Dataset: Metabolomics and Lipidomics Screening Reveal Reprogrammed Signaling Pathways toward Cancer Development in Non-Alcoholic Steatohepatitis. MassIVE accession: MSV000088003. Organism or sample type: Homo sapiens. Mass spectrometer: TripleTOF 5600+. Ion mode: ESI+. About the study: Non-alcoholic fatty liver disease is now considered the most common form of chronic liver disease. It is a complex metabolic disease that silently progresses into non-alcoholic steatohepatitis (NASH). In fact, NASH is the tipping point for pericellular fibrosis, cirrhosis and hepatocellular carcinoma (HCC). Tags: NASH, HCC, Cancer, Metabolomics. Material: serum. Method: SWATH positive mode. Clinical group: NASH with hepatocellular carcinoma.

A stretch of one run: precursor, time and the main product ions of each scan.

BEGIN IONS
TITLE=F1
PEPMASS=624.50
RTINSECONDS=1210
307.2639 292
355.0677 615
356.0743 207
415.2536 210
540.4470 430
541.4505 213
600.4117 196
600.4677 610
601.4670 433
603.4258 285
604.4261 199
605.4086 280
607.3873 290
609.4587 283
610.1844 887
611.1858 461
611.3494 232
612.1829 421
613.1846 218
614.4781 262
615.3433 198
615.4438 770
616.4434 330
617.4595 613
618.4598 244
619.4852 645
621.3994 999
622.3941 459
END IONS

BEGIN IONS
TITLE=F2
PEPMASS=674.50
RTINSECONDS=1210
133.0845 224
184.0733 694
307.2640 251
429.0919 232
567.4471 202
584.4781 722
585.4904 254
605.3966 224
651.4456 444
653.4389 999
654.4387 307
655.4547 323
656.5102 307
657.4707 457
658.5082 637
659.3896 297
659.5243 328
661.4070 358
662.4901 194
663.4323 414
664.4081 304
665.4300 803
666.4361 450
667.4518 265
668.4235 300
669.4243 375
670.4586 335
671.4277 350
END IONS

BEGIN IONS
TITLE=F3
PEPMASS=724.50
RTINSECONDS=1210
133.0829 67
184.0722 845
307.2608 145
628.4996 81
682.4520 68
701.3815 53
701.5508 119
702.5341 318
703.3920 61
703.5700 999
704.5767 415
705.5804 179
707.4562 53
708.4709 57
709.4490 155
710.4368 69
711.4760 140
712.4429 122
713.4415 117
714.4518 51
715.4681 169
715.9814 59
716.4968 177
717.4269 60
717.5101 52
719.5940 51
721.4529 57
722.4992 51
END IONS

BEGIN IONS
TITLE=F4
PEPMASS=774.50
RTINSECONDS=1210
133.0855 171
184.0728 903
307.2650 339
750.9903 196
751.4818 259
752.5112 379
753.4733 999
754.4810 369
755.4717 319
755.5936 174
756.4586 169
756.5623 593
757.4842 338
757.5606 388
758.2212 311
758.5681 498
759.2254 187
759.3825 201
759.5037 661
759.9981 366
760.5206 663
762.5388 161
767.4968 720
768.5308 469
769.5169 189
770.4905 354
772.5203 193
772.9990 213
END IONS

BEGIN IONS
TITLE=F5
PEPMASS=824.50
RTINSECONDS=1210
133.0859 217
184.0748 393
307.2639 572
795.5271 192
801.4662 174
802.4606 390
803.5220 999
804.0273 562
804.5292 637
805.0396 184
805.5420 248
806.5784 412
807.5726 438
808.5589 267
809.5075 258
810.5759 193
811.5234 740
812.5265 448
813.5270 313
814.5107 240
815.5064 268
816.5620 203
817.0388 277
817.5242 269
818.4949 343
820.5245 172
820.5817 250
821.5818 375
END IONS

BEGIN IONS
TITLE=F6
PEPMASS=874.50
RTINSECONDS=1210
307.2653 188
489.3390 183
575.5042 178
577.5270 228
676.4052 208
850.5107 234
850.8481 241
852.5363 346
853.5343 200
854.6306 277
855.5624 234
856.5638 330
858.0287 252
858.5272 392
859.0344 234
859.5061 234
861.0510 243
861.5575 191
865.4815 191
866.4506 298
866.7616 218
867.5113 226
868.4875 323
869.5577 999
870.0654 630
870.5171 278
870.5749 481
871.0766 245
END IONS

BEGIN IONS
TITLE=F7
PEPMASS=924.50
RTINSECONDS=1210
475.3180 168
546.3174 180
627.5287 273
628.5191 165
901.5468 149
902.0317 258
902.5375 149
903.0367 175
903.5108 244
903.5862 149
905.5903 163
906.2689 183
906.5601 208
906.6752 999
907.6693 444
908.2623 149
908.6493 300
910.4713 312
911.5650 211
912.4879 178
912.6366 184
913.5958 397
914.0950 260
914.5947 306
916.5705 321
921.5932 199
921.9968 317
922.5589 268
END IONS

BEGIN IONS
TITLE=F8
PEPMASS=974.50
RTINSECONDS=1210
503.3091 516
509.3424 484
530.3538 422
532.3713 422
541.2691 390
548.3463 448
577.3785 440
906.1993 553
952.0665 423
954.5966 876
956.1776 450
957.0669 472
957.5298 829
957.5899 926
958.1187 805
958.1974 570
962.1176 425
962.5375 449
963.6040 472
965.5743 693
965.6387 429
966.5229 380
966.6815 999
968.6079 692
970.6765 406
970.9882 380
971.5812 597
972.6479 428
END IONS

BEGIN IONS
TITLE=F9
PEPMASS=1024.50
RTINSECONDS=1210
546.3429 874
547.3398 666
577.3868 657
1000.5350 494
1000.6708 496
1001.0671 902
1001.5817 747
1001.6950 838
1004.1431 468
1004.6355 684
1006.9824 558
1007.5369 529
1008.5291 496
1008.8827 531
1009.5967 684
1009.6960 682
1010.6539 687
1011.6249 533
1012.5020 435
1012.6298 745
1013.1312 435
1013.6203 688
1017.5518 971
1017.6910 754
1021.1888 499
1021.5620 689
1021.7742 563
1022.6226 999
END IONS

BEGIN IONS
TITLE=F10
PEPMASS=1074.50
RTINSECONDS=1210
503.3340 346
548.3500 447
562.3013 385
581.2433 435
600.3691 531
695.4039 428
1050.7048 351
1051.4838 619
1051.6444 585
1052.6980 702
1053.6062 677
1054.7230 999
1056.6135 442
1057.6187 502
1059.7804 355
1060.3839 352
1060.5938 444
1061.0399 470
1065.6183 504
1065.7833 530
1066.5718 589
1066.7424 589
1067.6309 416
1068.7280 472
1068.8252 357
1070.6594 475
1070.8075 708
1071.5618 475
END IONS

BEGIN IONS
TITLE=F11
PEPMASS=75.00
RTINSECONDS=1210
51.0242 59
53.0009 178
53.0369 55
58.0274 61
58.0629 43
59.0480 999
60.0496 86
61.0269 125
69.0421 239
END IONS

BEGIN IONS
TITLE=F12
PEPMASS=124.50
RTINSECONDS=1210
53.0385 75
55.0527 83
58.0637 625
59.0485 571
59.0703 157
65.0375 417
69.0671 77
72.0802 216
73.0647 379
77.0369 171
79.0532 144
80.0247 131
81.0604 92
89.0634 74
91.0513 241
93.0624 198
100.0751 93
105.0677 120
107.0700 76
108.0795 86
111.0941 82
114.0923 115
116.0637 74
117.0670 80
118.0851 999
120.0802 75
121.0292 361
122.0902 232
END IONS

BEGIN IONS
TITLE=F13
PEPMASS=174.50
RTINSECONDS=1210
57.0678 81
73.0617 107
79.0513 90
91.0519 130
102.0908 153
105.0666 79
107.0497 104
107.0700 98
109.0621 93
129.0626 98
131.0815 98
133.0633 89
135.0429 250
136.0475 82
149.0243 441
151.1099 87
154.0615 139
158.0973 125
158.1533 999
160.1093 135
161.0916 138
162.1087 113
163.0363 148
163.1260 117
166.0898 91
167.1082 84
170.0918 81
171.1083 85
END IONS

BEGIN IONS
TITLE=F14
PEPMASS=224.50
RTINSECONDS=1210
69.0687 172
91.0514 179
93.0683 125
111.1155 130
119.0856 170
121.0276 135
121.1013 127
129.0683 135
133.0998 134
140.9990 137
143.0755 130
145.1017 259
147.0784 140
149.0227 999
158.0258 141
159.0622 262
173.0763 161
179.1061 182
203.1373 145
205.1569 757
206.1626 260
207.1550 265
209.0997 127
214.0903 223
217.1047 286
219.1754 242
220.1801 359
222.1095 167
END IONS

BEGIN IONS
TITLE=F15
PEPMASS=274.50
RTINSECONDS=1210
149.0235 999
150.0267 134
205.0874 68
256.3016 64
270.2808 205
END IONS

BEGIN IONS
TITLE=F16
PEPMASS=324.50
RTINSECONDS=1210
57.0709 216
81.0713 197
91.0541 211
95.0866 293
106.0862 321
112.8969 195
123.1172 203
133.1001 313
147.0826 444
149.1337 223
197.9260 436
277.2159 293
281.2492 999
282.2544 208
283.2612 332
285.2370 298
295.2245 200
299.2596 360
300.3554 244
301.1438 269
301.2855 524
304.2991 801
309.2414 266
312.3498 328
317.1170 500
319.3015 666
321.2431 569
322.2377 385
END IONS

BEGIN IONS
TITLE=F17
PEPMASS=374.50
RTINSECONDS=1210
119.0844 229
133.0953 249
149.0212 999
199.9220 357
259.2018 247
261.1383 212
313.2498 212
315.2605 314
319.2528 439
329.2495 234
331.2639 587
333.2790 356
335.2762 268
336.3210 231
343.2611 361
344.2674 311
345.2751 351
349.2642 347
351.2345 264
351.9296 236
355.0714 340
355.2569 480
357.2741 500
361.2791 353
363.2959 319
366.2928 345
368.3078 253
371.3133 213
END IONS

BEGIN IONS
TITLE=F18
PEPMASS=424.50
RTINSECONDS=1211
133.0926 173
223.1678 253
329.2611 199
331.2634 215
345.2771 232
355.2615 192
357.2768 274
373.2887 205
375.2903 345
385.3114 248
387.3101 230
389.3432 306
391.2826 239
393.3065 212
399.2953 176
401.2701 237
403.3273 454
405.3492 221
409.3133 187
410.3165 179
411.3234 299
413.3385 999
414.3446 205
415.2952 169
417.2439 188
419.3142 260
421.3259 385
422.3290 249
END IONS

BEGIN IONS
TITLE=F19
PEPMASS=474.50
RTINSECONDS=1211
133.0898 137
281.2427 175
283.1721 148
341.0205 139
403.3456 191
405.3358 140
411.3250 360
413.3379 241
427.3120 278
429.0876 152
429.3365 639
430.3376 220
431.3497 426
432.3474 144
433.3463 175
445.1198 209
445.3270 283
447.3474 999
448.3470 278
449.3560 362
450.3617 198
451.3506 192
461.3164 257
463.3369 249
465.3539 704
466.3405 472
467.3675 240
468.3785 175
END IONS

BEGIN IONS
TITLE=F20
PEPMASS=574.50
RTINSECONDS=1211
133.0871 330
279.2339 282
371.2286 370
519.3994 187
521.4179 289
550.3846 218
550.6264 799
551.3807 461
551.6342 339
552.3909 322
553.4131 253
555.3571 317
556.4408 820
557.3819 275
557.4448 458
558.4423 200
559.4015 291
559.4742 496
560.4820 229
561.4073 999
561.4871 237
562.4111 539
563.4090 277
567.3304 321
569.3159 256
569.4171 211
570.4451 332
571.3370 398
END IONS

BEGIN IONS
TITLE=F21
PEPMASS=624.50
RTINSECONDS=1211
133.0861 270
221.0849 190
307.2626 250
355.0679 510
415.2555 264
523.4205 181
540.4440 595
541.4567 170
600.4647 571
601.4639 479
605.3687 202
605.4484 251
606.4232 187
607.4387 285
609.4528 368
610.1872 720
611.1857 544
611.3655 173
612.1810 335
614.4773 313
615.4396 624
616.4285 293
617.4485 519
618.4584 214
619.4897 686
620.4742 342
621.3958 999
622.3946 283
END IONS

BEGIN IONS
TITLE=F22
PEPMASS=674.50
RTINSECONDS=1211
133.0859 195
184.0720 757
307.2629 316
429.0898 293
584.4705 730
585.4769 171
650.4494 263
651.4274 282
653.4364 999
654.4305 384
655.4183 596
656.4205 171
657.3694 318
658.5019 977
659.3939 294
659.5119 392
661.4028 490
662.4132 225
663.4365 638
664.4464 226
665.4175 894
666.4331 483
667.4464 385
668.4145 311
670.4551 410
671.4641 317
672.3665 188
672.4763 322
END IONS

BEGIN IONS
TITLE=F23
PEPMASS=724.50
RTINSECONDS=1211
133.0860 66
184.0729 753
185.0761 47
307.2611 107
628.5018 102
629.4901 48
682.4644 44
701.3902 87
701.5660 60
702.4305 59
702.5334 302
703.4312 62
703.5768 999
704.5819 491
705.4380 69
705.5804 177
706.5659 93
709.4517 139
710.4547 79
711.4634 112
712.4559 158
713.4429 116
714.4347 55
715.4963 87
715.9732 64
716.5214 133
717.5521 106
718.5628 83
END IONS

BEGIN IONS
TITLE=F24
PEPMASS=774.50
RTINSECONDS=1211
184.0741 903
307.2639 421
577.4840 199
672.5131 185
750.9984 216
751.5021 216
752.4853 206
753.4697 884
754.4730 336
755.5172 293
756.4560 186
756.5476 999
757.5571 352
758.2344 393
758.4762 227
758.5613 383
759.5026 829
759.9914 508
760.2203 243
760.5197 498
766.5131 229
767.3557 209
767.4814 853
768.5040 509
769.5018 313
770.4911 261
772.9907 256
774.4929 198
END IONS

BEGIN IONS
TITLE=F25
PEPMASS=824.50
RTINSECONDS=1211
133.0863 135
184.0746 223
307.2623 609
795.5123 152
801.4941 273
802.4625 251
803.5245 999
804.0256 642
804.5480 435
805.0258 144
805.5505 421
806.5630 680
807.5807 310
808.5856 216
811.5371 319
812.5162 158
813.5339 163
813.9860 167
814.5084 289
815.5121 207
815.5879 203
817.0214 181
817.5432 307
818.0242 167
818.5223 348
819.5226 185
820.5952 501
821.5836 240
END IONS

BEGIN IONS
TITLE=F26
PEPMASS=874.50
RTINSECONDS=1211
307.2605 265
599.5089 335
602.4911 247
603.5309 362
604.5450 256
629.4953 270
854.5477 241
855.5424 749
856.5519 315
857.4802 273
857.5590 285
858.0196 295
858.5280 611
859.0128 274
860.5192 263
861.0615 328
861.5504 443
863.1478 294
863.6500 336
864.6061 252
866.5887 296
868.4835 307
869.0037 296
869.5706 999
870.0699 776
870.5703 552
871.0646 340
871.5634 360
END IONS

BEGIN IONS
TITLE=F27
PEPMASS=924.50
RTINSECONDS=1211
627.5352 255
629.5484 284
650.4597 206
692.3864 199
754.3323 287
808.2858 296
900.5554 409
902.0204 262
902.5395 420
902.9041 330
903.5397 245
904.4766 210
905.5806 297
906.6812 999
907.6878 518
908.2578 280
909.5472 271
911.5894 317
912.6526 193
912.7809 193
912.9962 202
913.5464 300
913.6103 255
914.1015 528
914.6055 484
915.6650 220
922.5171 230
922.6665 363
END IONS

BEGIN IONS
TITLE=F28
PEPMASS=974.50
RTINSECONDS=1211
487.3452 622
530.3456 478
532.3808 523
548.3649 977
832.2700 487
951.5781 554
951.6407 695
955.6066 586
955.8085 522
956.1141 580
956.1855 641
957.0557 697
957.3635 523
957.5399 848
957.6770 468
957.9840 523
958.1326 587
958.5602 583
958.6592 702
960.1417 729
961.6110 557
965.3107 467
965.5154 587
968.1164 442
969.6241 760
970.1511 468
971.6368 999
971.9342 527
END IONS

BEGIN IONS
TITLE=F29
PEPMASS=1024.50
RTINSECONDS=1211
503.3191 518
533.3749 678
548.3441 741
562.3115 499
1000.5570 464
1000.6711 702
1001.6143 734
1003.5557 465
1004.2233 598
1005.6336 699
1006.5445 534
1007.5646 805
1007.6543 466
1008.5511 999
1010.5853 603
1011.5518 870
1011.6686 537
1011.7324 535
1013.1413 601
1016.6481 704
1017.6747 840
1018.7800 536
1019.5328 536
1019.7042 469
1021.7173 675
1021.9151 469
1022.3937 608
1022.5980 977
END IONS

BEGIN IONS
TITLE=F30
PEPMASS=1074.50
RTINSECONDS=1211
547.3376 526
548.3494 685
577.3782 999
1049.5796 486
1050.6642 612
1051.6062 488
1052.6138 608
1053.5225 426
1054.6138 609
1054.8129 548
1056.1044 645
1056.8480 645
1057.4362 793
1058.6718 427
1063.7507 428
1064.0271 428
1064.6969 555
1065.7200 740
1067.3926 551
1067.7063 490
1067.8862 490
1069.8512 552
1070.0148 678
1070.2102 830
1070.4187 552
1070.6062 491
1071.5814 491
1072.8101 587
END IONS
